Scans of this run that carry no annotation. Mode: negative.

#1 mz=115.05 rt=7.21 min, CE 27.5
strong (>30%): 114.94
weak (<5%): 70.93 97.01

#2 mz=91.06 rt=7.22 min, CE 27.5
strong (>30%): 91.00
medium (5-30%): 70.92
weak (<5%): 58.94 88.96

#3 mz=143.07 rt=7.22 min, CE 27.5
strong (>30%): 142.96
medium (5-30%): 98.98 124.76
weak (<5%): 69.01 74.02 87.00

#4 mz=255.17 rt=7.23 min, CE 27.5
strong (>30%): 211.12 236.93 245.95
medium (5-30%): 192.32 209.30 231.99 236.16 237.79 255.13
weak (<5%): 112.68 122.96 134.93 183.16 195.17 196.88 212.27 213.10 246.90

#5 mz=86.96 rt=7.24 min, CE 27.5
strong (>30%): 86.90

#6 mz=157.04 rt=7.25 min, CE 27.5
strong (>30%): 157.03
medium (5-30%): 112.93 138.96
weak (<5%): 96.89 98.97 111.10 112.01 127.03 137.16 137.96 141.86 148.15

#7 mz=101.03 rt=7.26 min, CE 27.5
strong (>30%): 101.06
weak (<5%): 57.00

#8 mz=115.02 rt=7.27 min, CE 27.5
strong (>30%): 114.92
weak (<5%): 71.04 86.93

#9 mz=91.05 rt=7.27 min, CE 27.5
strong (>30%): 90.93
medium (5-30%): 59.05 70.94
weak (<5%): 88.90

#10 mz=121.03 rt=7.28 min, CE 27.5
strong (>30%): 121.02
weak (<5%): 76.84 92.97

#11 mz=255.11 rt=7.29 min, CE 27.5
strong (>30%): 236.90
medium (5-30%): 191.93 211.00 225.88 231.88 235.76 255.04
weak (<5%): 97.11 136.05 143.19 156.06 168.15 183.23 192.82 224.28 240.29 246.08 246.93

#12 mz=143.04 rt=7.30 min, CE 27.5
strong (>30%): 142.99
medium (5-30%): 98.99
weak (<5%): 69.05 97.97 115.12 124.09 125.02

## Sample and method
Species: Rattus norvegicus
Acquired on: Thermo Q Exactive Orbitrap
Run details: material: brain tissue; method: negative mode, reversed phase C18-PFP; chromatography: Reversed phase; ACE Excel 2 C18-PFP (100 x 2.1mm, 2um)
Title: Cocaine administration and withdrawal
